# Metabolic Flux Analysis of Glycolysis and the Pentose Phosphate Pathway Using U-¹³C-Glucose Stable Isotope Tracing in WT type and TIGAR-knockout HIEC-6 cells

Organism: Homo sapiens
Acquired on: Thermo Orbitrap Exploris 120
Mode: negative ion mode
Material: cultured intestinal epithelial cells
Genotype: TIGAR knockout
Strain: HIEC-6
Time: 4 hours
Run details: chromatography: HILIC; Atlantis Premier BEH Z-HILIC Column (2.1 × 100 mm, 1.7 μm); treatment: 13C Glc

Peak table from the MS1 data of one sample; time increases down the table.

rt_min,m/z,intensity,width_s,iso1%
3.53,116.0040,1.7e5,2,-
3.53,275.9352,1.6e5,3,-
3.54,128.8922,1.6e6,4,15
3.54,373.1254,6.5e5,4,-
3.54,240.0514,5.0e5,5,-
3.54,114.9493,4.5e5,6,-
3.54,319.0065,3.6e5,5,-
3.54,378.1492,2.9e5,5,-
3.54,367.0272,2.7e5,5,-
3.54,180.0666,1.9e5,1,-
3.54,180.8596,1.1e6,6,-
3.54,179.8601,4.5e5,4,-
3.54,176.8592,4.1e5,2,-
3.54,320.0623,3.0e5,3,-
3.54,180.8558,2.9e5,5,-
3.54,283.2642,2.7e5,2,-
3.54,127.8736,2.5e5,7,-
3.54,148.8638,2.0e5,5,-
3.54,181.8572,1.7e5,5,-
3.54,192.9114,1.7e5,2,-
3.55,130.0874,1.0e6,8,-
3.55,174.8609,7.1e5,5,-
3.55,165.8319,3.7e5,2,-
3.55,72.9431,2.3e5,9,-
3.55,156.9123,2.0e5,11,-
3.55,203.0740,1.9e5,5,-
3.55,172.8321,1.6e5,6,-
3.55,606.7572,1.6e5,8,-
3.55,372.1290,1.5e5,5,-
3.55,302.0518,7.7e5,6,-
3.55,146.8668,6.2e5,6,-
3.55,96.9221,5.4e5,5,-
3.55,155.9111,2.4e5,5,-
3.55,114.9341,2.1e5,2,-
3.55,114.0561,1.8e5,3,-
3.55,129.8704,1.8e5,4,-
3.55,176.8952,1.7e5,3,-
3.56,160.8420,1.7e6,2,-
3.56,170.8322,7.5e5,4,-
3.56,116.0717,6.4e5,11,-
3.56,285.0015,6.1e5,3,-
3.56,144.8697,6.0e5,5,-
3.56,165.8417,5.8e5,3,-
3.56,217.8539,5.6e5,2,-
3.56,150.8867,3.9e5,2,-
3.56,270.7980,3.9e5,3,-
3.56,233.7997,3.8e5,2,-
3.56,266.8038,3.1e5,2,-
3.56,278.9813,2.8e5,2,-
3.56,179.8571,2.8e5,3,-
3.56,214.8593,2.6e5,2,-
3.56,248.9803,2.4e5,2,-
3.56,212.8394,1.8e5,3,-
3.56,272.8832,1.8e5,3,-
3.56,219.8454,1.1e6,1,-
3.56,201.8020,1.1e6,2,13
3.56,257.8191,9.0e5,1,-
3.56,255.8221,8.8e5,1,-
3.56,201.0710,8.4e5,9,-
3.56,221.8424,7.2e5,1,-
3.56,210.8423,3.6e5,3,-
3.56,259.8162,3.5e5,2,-
3.56,152.8837,3.5e5,2,-
3.56,160.9356,3.4e5,6,-
3.56,203.0822,3.2e5,8,-
3.56,282.7778,2.4e5,2,-
3.56,114.9207,2.0e5,4,-
3.56,88.0404,1.8e5,8,-
3.56,281.2486,1.7e5,5,-
3.56,261.8923,1.7e5,1,-
3.56,111.0200,1.6e5,5,-
3.57,165.8397,1.2e6,2,-
3.57,268.8009,5.0e5,3,-
3.57,165.8422,4.9e5,3,-
3.57,193.8156,3.9e5,2,-
3.57,231.8027,3.8e5,2,-
3.57,280.7850,3.2e5,1,-
3.57,208.8452,2.9e5,3,-
3.57,284.7749,2.2e5,3,-
3.57,176.8260,1.8e5,2,-
3.57,170.8333,9.9e5,4,12
3.57,138.8901,8.9e5,5,-
3.57,236.7993,7.7e5,2,-
3.57,89.0244,6.8e5,2,-
3.57,234.8023,6.5e5,1,-
3.57,294.7085,5.3e5,1,-
3.57,296.7052,5.2e5,1,-
3.57,234.7987,4.2e5,2,-
3.57,230.8010,3.7e5,2,-
3.57,233.8030,3.4e5,2,-
3.57,118.8998,3.1e5,2,-
3.57,228.8037,3.1e5,3,-
3.57,174.8290,3.0e5,3,-
3.57,238.8015,2.9e5,2,-
3.57,232.8018,2.9e5,3,-
3.57,157.8627,2.7e5,2,-
3.57,232.7985,2.6e5,2,-
3.57,210.9313,2.5e5,6,-
3.57,290.7156,2.2e5,1,-
3.57,346.9315,2.1e5,4,-
3.57,235.8000,1.9e5,4,-
3.57,345.9329,1.8e5,2,-
3.57,344.9316,1.8e5,2,-
3.57,238.7964,1.6e5,2,-
3.58,153.8686,1.6e6,2,-
3.58,155.8656,1.3e6,3,-
3.58,168.8361,5.5e5,3,-
3.58,292.7120,3.8e5,2,-
3.58,154.8688,2.3e5,3,-
3.58,348.9324,2.3e5,5,-
3.58,293.7101,2.1e5,2,-
3.58,236.8171,2.1e5,2,-
3.58,213.9263,1.9e5,6,-
3.58,114.9195,1.8e5,5,-
3.58,157.9083,1.7e5,4,-
3.58,295.7070,1.6e5,1,-
3.58,141.0169,9.4e5,2,-
3.58,118.9183,6.1e5,3,-
3.58,234.8199,5.0e5,2,-
3.58,211.9292,4.8e5,7,-
3.58,156.8660,2.6e5,2,-
3.58,235.8200,1.7e5,1,-
3.59,148.0526,1.8e5,2,-
3.59,108.9020,6.4e5,1,-
3.59,112.9225,3.8e5,14,-
3.59,189.8614,2.1e5,2,-
3.60,144.8664,2.6e5,1,-
3.60,187.8847,2.0e5,2,-
3.60,309.9410,1.9e5,1,-
3.60,190.8592,1.8e5,1,-
3.60,316.7228,1.7e5,1,-
3.60,135.8950,1.2e6,1,-
3.61,116.9286,1.0e6,2,-
3.61,98.9490,3.2e5,2,-
3.61,148.0526,1.8e5,1,-
3.61,141.0169,1.3e6,2,-
3.61,372.1289,1.1e6,1,-
3.61,158.9391,1.1e6,2,-
3.61,367.1053,6.9e5,1,-
3.61,378.1422,6.5e5,1,-
3.61,110.8990,5.5e5,2,-
3.61,220.0496,5.0e5,1,-
3.61,116.9725,3.7e5,2,-
3.61,149.0551,2.3e5,1,-
3.61,372.1220,2.1e5,1,-
3.61,381.1497,2.0e5,1,-
3.61,223.0571,1.9e5,1,-
3.61,222.0466,1.8e5,1,-
3.61,377.1458,1.8e5,1,-
3.61,114.9493,1.7e5,3,-
3.61,366.1089,1.6e5,1,-
3.62,185.0762,1.8e6,4,-
3.62,74.0241,1.2e6,1,-
3.62,317.1178,8.7e5,1,-
3.62,130.0874,6.8e5,4,-
3.62,395.1053,5.7e5,1,-
3.62,179.0561,5.4e5,6,-
3.62,85.0043,4.1e5,9,-
3.62,389.0852,2.9e5,1,-
3.62,311.0977,2.4e5,1,-
3.62,158.9889,2.2e5,1,-
3.62,112.9856,2.2e5,2,-
3.62,316.1214,2.0e5,1,-
3.62,89.0244,1.4e6,5,-
3.62,116.0717,4.0e5,10,-
3.62,85.0294,3.0e5,1,-
3.62,313.1044,2.3e5,1,-
3.62,286.1038,2.1e5,1,-
3.63,132.9464,8.6e5,2,4
3.63,183.0606,2.1e5,4,-
3.63,141.0169,1.8e6,1,-
3.63,85.0295,5.0e5,1,8
3.63,662.7666,1.5e5,10,-
3.64,132.9464,8.6e5,1,4
3.64,90.0188,3.9e5,5,-
3.64,269.0794,2.3e5,5,-
3.64,100.0306,3.3e5,5,-
3.65,105.0378,1.4e6,2,-
3.65,123.0484,9.2e5,6,-
3.65,113.0244,7.4e5,5,-
3.65,149.0551,5.4e5,3,-
3.65,101.0244,4.1e5,5,-
3.65,76.0396,4.0e5,4,-
3.65,136.0518,3.6e5,5,-
3.65,87.0272,3.3e5,5,-
3.65,119.0350,2.9e5,6,-
3.65,161.0456,2.3e5,5,-
3.65,167.0657,8.8e5,5,-
3.65,85.0295,5.2e5,1,-
3.65,172.0009,1.8e5,5,-
3.65,131.0446,1.6e5,5,-
3.66,71.0139,7.8e5,5,5
3.66,158.9974,3.0e5,2,-
3.67,73.0295,2.0e5,9,-
3.67,103.0222,2.4e5,4,-
3.69,158.9890,1.6e6,4,-
3.70,157.9942,1.1e6,4,-
3.70,130.0874,5.3e5,3,-
3.71,157.9943,1.2e6,2,-
3.71,624.8289,1.8e5,7,20
3.71,720.8084,1.8e5,7,25
3.71,426.8774,4.6e5,8,11
3.71,330.8980,3.2e5,8,-
3.71,490.8571,1.7e5,8,-
3.72,744.8529,1.6e6,3,18
3.72,132.9464,1.0e6,1,-
3.72,128.0353,8.7e5,2,-
3.72,431.9275,8.7e5,7,10
3.72,940.8067,3.5e5,3,25
3.72,134.9434,3.2e5,9,-
3.72,430.9298,2.5e5,5,-
3.72,524.8544,2.3e5,8,13
3.72,454.9176,1.8e5,4,-
3.72,826.8561,1.8e5,4,25
3.72,552.8943,1.6e5,3,-
3.72,818.7855,1.5e5,7,-
3.72,157.9942,1.3e6,1,20
3.72,434.9479,9.5e5,5,12
3.72,238.9939,8.3e5,6,-
3.72,842.8297,8.3e5,3,24
3.72,686.8110,7.6e5,7,17
3.72,588.8340,6.0e5,7,-
3.72,882.7649,5.6e5,5,23
3.72,786.7861,4.4e5,7,19
3.72,332.9528,3.7e5,7,10
3.72,310.9344,3.3e5,6,-
3.72,650.8718,2.7e5,3,-
3.72,748.8491,1.9e5,3,-
3.72,820.7833,1.7e5,7,-
3.72,529.9045,7.8e5,5,19
3.72,784.7880,7.3e5,7,-
3.72,333.9507,6.9e5,8,9
3.72,328.9005,5.7e5,8,-
3.72,630.9019,5.2e5,4,21
3.72,532.9249,5.0e5,5,16
3.72,506.8883,3.0e5,5,-
3.72,980.7416,2.9e5,5,-
3.72,622.8314,2.4e5,7,23
3.72,604.8654,2.2e5,7,20
3.72,590.8319,2.2e5,8,-
3.72,230.9234,1.9e5,8,-
3.73,528.9068,3.3e5,5,-
3.73,728.8789,3.2e5,4,21
3.73,408.9113,3.0e5,6,11
3.73,982.7403,2.5e5,5,-
3.73,132.9464,8.0e5,7,-
3.74,142.9752,1.7e5,6,-
3.74,336.9710,1.4e6,5,10
3.75,195.0436,2.0e5,3,-
3.75,670.8372,2.0e5,5,-
3.75,768.8139,1.7e5,7,19
3.76,215.0335,1.3e6,2,-
3.76,119.0170,4.2e5,2,-
3.76,320.9971,1.7e5,3,-
3.76,187.0919,1.7e5,2,-
3.76,118.0510,1.5e5,2,-
3.77,221.0307,9.5e5,2,7
3.77,128.0353,6.8e5,7,-
3.77,208.1190,4.9e5,2,9
3.77,209.1547,2.9e5,16,-
3.77,298.1296,2.1e5,6,-
3.77,134.0473,1.7e5,32,-
3.77,293.1756,1.6e5,2,-
3.77,130.0874,4.2e5,4,-
3.79,98.9491,3.5e5,8,-
3.80,89.0244,4.0e5,5,-
3.80,116.9725,3.2e5,3,-
3.80,83.0251,2.2e5,4,-
3.80,221.0529,1.7e5,5,-
3.81,117.9287,2.7e5,2,-
3.81,154.9474,2.3e5,7,-
3.81,236.9529,2.2e5,6,-
3.81,172.9579,1.5e5,7,-
3.82,117.9287,3.2e5,2,-
3.82,163.8403,2.3e5,4,-
3.83,165.8373,2.4e5,4,-
3.84,160.9355,2.0e5,4,-
3.84,130.0874,4.0e5,2,-
3.85,118.9695,1.9e5,6,-
3.85,116.9725,5.6e5,4,-
3.86,132.9464,2.5e5,2,-
3.87,117.9287,3.7e5,1,9
3.87,195.9058,2.9e5,4,12
3.88,165.8373,5.8e5,3,-
3.88,92.9280,1.7e5,6,-
3.89,311.0241,7.8e5,2,10
3.89,338.0431,6.2e5,1,7
3.89,242.0435,3.3e5,1,-
3.89,275.0539,1.7e5,1,-
3.90,327.1311,1.6e6,1,14
3.90,295.0501,1.4e6,2,11
3.90,128.0353,7.1e5,6,-
3.90,256.0940,1.7e5,2,-
3.90,143.9157,1.5e5,5,-
3.90,165.8373,1.8e6,3,-
3.90,565.2297,1.7e6,2,25
3.90,335.0685,1.3e6,5,14
3.90,477.1759,9.1e5,3,17
3.90,191.9838,7.0e5,29,-
3.90,173.0568,4.6e5,2,10
3.90,485.2027,3.8e5,4,-
3.91,116.0717,2.9e5,10,-
3.91,451.0094,2.3e5,5,-
3.91,499.1678,1.4e6,3,-
3.91,353.0322,5.0e5,4,18
3.91,452.0069,2.3e5,5,49
3.91,206.0669,2.3e5,3,-
3.91,693.1257,1.7e5,4,-
3.91,209.0771,1.8e6,2,7
3.91,165.0508,8.8e5,2,-
3.91,354.0300,6.1e5,4,-
3.91,108.0294,5.1e5,5,-
3.91,532.1075,4.7e5,3,17
3.91,611.1227,2.7e5,2,-
3.91,309.0022,2.6e5,2,-
3.91,235.9789,2.4e5,23,-
3.91,384.9715,2.0e5,35,-
3.92,238.0912,1.3e6,3,-
3.92,366.9660,1.3e6,3,-
3.92,447.1758,1.2e6,2,12
3.92,238.0881,1.1e6,3,-
3.92,79.9565,5.9e5,3,-
3.92,255.2330,5.5e5,32,-
3.92,79.9573,5.3e5,3,-
3.92,1011.3243,2.6e5,2,51
3.92,775.2249,2.2e5,1,-
3.92,335.0223,2.2e5,3,-
3.92,572.0773,2.0e5,2,-
3.92,134.0370,1.5e5,2,-
3.92,281.0983,1.5e5,2,-
3.92,203.0866,1.7e6,3,-
3.92,201.0710,9.4e5,3,-
3.92,773.2265,8.9e5,3,-
3.92,130.0874,5.1e5,5,-
3.92,85.5790,4.0e5,2,-
3.92,338.0165,3.2e5,3,-
3.92,355.0276,2.6e5,4,-
3.92,1033.3064,2.3e5,3,-
3.92,531.1099,2.1e5,2,-
3.92,85.4682,1.9e5,2,-
3.92,735.2568,1.8e5,1,-
3.92,579.1751,1.7e5,3,-
3.92,650.0435,1.6e5,2,-
3.92,236.8444,1.5e5,2,-
3.93,789.2008,6.2e5,3,27
3.93,216.8537,4.6e5,5,-
3.93,320.0979,2.8e5,5,-
3.93,1027.2983,1.9e5,2,-
3.93,368.9629,9.0e5,3,11
3.93,92.0345,4.9e5,6,-
3.93,757.2528,4.3e5,3,36
3.93,159.9392,4.0e5,6,-
3.93,114.9493,3.8e5,6,-
3.93,144.8664,2.1e5,4,-
3.93,339.0133,2.1e5,2,-
3.93,516.1459,2.0e5,4,-
3.93,146.8634,1.7e5,3,-
3.94,89.0244,4.1e5,8,-
3.94,595.1490,3.5e5,4,18
3.94,774.2296,3.4e5,3,-
3.94,499.1779,3.1e5,4,-
3.94,500.1712,2.9e5,4,-
3.94,392.9822,2.6e5,4,-
3.94,567.0865,2.4e5,3,-
3.94,218.9583,2.2e5,2,-
3.94,620.2340,4.7e5,2,31
3.94,168.8362,3.3e5,4,-
3.94,156.9446,1.6e5,5,-
3.95,436.0331,2.2e5,5,-
3.95,579.2076,1.7e5,4,-
3.95,135.8948,9.4e5,6,-
3.95,167.8344,8.4e5,2,-
3.95,170.8332,5.6e5,3,-
3.95,132.9002,3.4e5,8,-
3.95,190.9860,3.1e5,22,-
3.95,322.0690,1.7e6,2,10
3.95,295.0501,1.5e6,2,9
3.95,217.0030,6.4e5,29,-
3.95,311.0240,5.0e5,3,-
3.95,168.9893,2.8e5,6,-
3.95,172.8301,2.7e5,4,-
3.96,141.0169,1.6e6,1,-
3.96,117.9287,5.2e5,3,-
3.96,137.8919,2.7e5,8,-
3.96,99.9258,2.5e5,10,-
3.96,114.9341,2.3e5,3,-
3.96,255.0648,1.8e5,3,-
3.97,187.8847,1.8e5,2,-
3.98,165.8374,9.8e5,3,-
3.98,176.8953,1.9e5,3,-
3.99,236.9713,1.3e6,28,-
3.99,160.9363,1.7e5,1,-
4.00,162.8425,1.8e5,5,-
4.00,130.0874,3.2e5,1,10
4.00,92.9280,2.6e5,3,-
4.00,118.9695,2.0e5,3,-
4.01,238.9688,2.1e5,26,-
4.01,210.9313,1.8e5,5,-
4.01,211.9292,4.3e5,5,-
4.01,187.8848,2.7e5,3,-
